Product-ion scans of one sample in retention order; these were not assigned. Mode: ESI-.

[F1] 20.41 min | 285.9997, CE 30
59.014 = 100
106.967 = 12
201.979 = 15

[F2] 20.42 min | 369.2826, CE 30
59.014 = 20
99.009 = 24
162.094 = 10
181.919 = 10
285.142 = 9
296.109 = 8
351.291 = 10
369.284 = 100

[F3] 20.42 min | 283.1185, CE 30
282.252 = 1
283.199 = 1
283.264 = 100

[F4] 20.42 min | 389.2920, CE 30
59.014 = 100
369.280 = 2

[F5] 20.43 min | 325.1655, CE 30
61.989 = 100
190.052 = 86
225.151 = 93

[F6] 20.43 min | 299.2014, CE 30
59.014 = 76
70.957 = 18
163.184 = 20
214.991 = 17
217.004 = 65
299.201 = 100

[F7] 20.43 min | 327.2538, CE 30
51.298 = 32
59.014 = 94
69.237 = 38
110.678 = 39
282.896 = 32
327.257 = 100

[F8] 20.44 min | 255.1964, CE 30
172.958 = 12
255.200 = 100

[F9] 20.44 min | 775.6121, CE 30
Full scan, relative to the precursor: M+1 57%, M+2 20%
184.964 = 5
548.916 = 5
715.594 = 100
716.589 = 26

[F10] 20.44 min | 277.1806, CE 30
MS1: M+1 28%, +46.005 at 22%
59.014 = 44
109.069 = 15
204.068 = 15
277.183 = 100

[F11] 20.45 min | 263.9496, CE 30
59.014 = 100
83.014 = 78
204.151 = 82
257.851 = 75

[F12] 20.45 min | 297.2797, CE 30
121.029 = 46
297.281 = 100

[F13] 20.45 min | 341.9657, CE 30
68.996 = 19
112.985 = 100
123.974 = 10
154.143 = 8
176.141 = 12

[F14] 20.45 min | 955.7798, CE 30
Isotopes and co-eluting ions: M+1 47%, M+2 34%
110.502 = 7
196.490 = 6
255.233 = 100
311.209 = 7

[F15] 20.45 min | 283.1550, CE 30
283.184 = 1
283.198 = 1
283.264 = 100
283.327 = 1
283.346 = 1

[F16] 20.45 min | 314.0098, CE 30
59.014 = 54
83.110 = 25
87.009 = 36
91.022 = 100

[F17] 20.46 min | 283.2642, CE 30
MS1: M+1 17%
283.199 = 1
283.264 = 100
283.347 = 1

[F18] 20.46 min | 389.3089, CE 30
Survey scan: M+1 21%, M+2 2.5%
59.014 = 100
369.284 = 1

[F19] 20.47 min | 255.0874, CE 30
255.124 = 1
255.161 = 1
255.200 = 4
255.233 = 100

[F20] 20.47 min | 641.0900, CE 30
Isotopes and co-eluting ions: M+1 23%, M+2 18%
233.997 = 94
548.442 = 100
552.546 = 93

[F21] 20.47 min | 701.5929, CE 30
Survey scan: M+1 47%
123.155 = 17
373.854 = 17
495.196 = 19
641.577 = 100

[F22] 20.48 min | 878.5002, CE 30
155.141 = 97
156.964 = 100
666.184 = 99
699.146 = 84

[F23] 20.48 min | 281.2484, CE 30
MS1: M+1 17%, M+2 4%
281.183 = 1
281.248 = 100
281.312 = 1
281.330 = 1

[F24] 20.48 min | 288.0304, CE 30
59.014 = 100
185.963 = 5
203.973 = 11
227.973 = 16
228.004 = 1
228.980 = 5

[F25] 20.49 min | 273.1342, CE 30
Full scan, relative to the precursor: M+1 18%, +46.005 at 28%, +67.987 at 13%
57.035 = 39
59.014 = 86
87.009 = 64
169.089 = 38
203.249 = 33
213.078 = 92
240.873 = 32
273.136 = 100

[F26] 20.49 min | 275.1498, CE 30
59.014 = 86
275.152 = 100

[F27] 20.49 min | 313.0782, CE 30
59.014 = 34
91.022 = 100

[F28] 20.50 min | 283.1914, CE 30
283.199 = 1
283.264 = 100
283.347 = 1

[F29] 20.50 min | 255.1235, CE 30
173.045 = 100

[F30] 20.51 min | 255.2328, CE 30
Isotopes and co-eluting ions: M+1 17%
255.161 = 1
255.200 = 5
255.233 = 100
255.287 = 1
255.304 = 1

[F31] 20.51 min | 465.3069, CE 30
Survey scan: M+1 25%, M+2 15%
59.014 = 100
61.988 = 7
283.264 = 5
405.285 = 37

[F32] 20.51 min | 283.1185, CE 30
282.253 = 1
283.199 = 1
283.264 = 100
283.347 = 1

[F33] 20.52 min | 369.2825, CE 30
59.014 = 23
99.009 = 19
267.993 = 8
369.285 = 100

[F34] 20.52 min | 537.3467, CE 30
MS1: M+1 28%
59.014 = 100
102.002 = 29
477.326 = 57

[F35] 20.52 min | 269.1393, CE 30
268.236 = 9
269.178 = 13
269.212 = 71
269.249 = 100

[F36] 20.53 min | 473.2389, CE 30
59.014 = 100
79.097 = 20

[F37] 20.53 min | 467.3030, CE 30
50.085 = 22
59.014 = 26
59.357 = 17
61.988 = 100
138.922 = 18
287.486 = 19
323.631 = 19
375.514 = 24

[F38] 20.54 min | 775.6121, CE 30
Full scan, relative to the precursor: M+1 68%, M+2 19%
133.341 = 5
715.592 = 100
716.596 = 24

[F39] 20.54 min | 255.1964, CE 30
255.163 = 1
255.200 = 5
255.233 = 100

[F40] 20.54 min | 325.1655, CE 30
80.046 = 40
152.107 = 41
225.150 = 50
314.833 = 41
325.169 = 100

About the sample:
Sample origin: Caenorhabditis elegans
Acquired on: Thermo Orbitrap ID-X Tribrid
Preparation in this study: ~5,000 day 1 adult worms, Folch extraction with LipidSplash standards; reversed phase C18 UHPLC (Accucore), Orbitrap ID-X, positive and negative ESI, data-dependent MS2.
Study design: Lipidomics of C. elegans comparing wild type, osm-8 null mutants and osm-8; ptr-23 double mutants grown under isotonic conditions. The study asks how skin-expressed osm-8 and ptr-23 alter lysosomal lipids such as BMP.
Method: negative mode lipidomics, C18
Genotype: osm-8(dr170) mutant
Time: day 1 adult
Material: whole worms (day 1 adults)
Medium: NGM plates with OP50, 51 mM NaCl
Data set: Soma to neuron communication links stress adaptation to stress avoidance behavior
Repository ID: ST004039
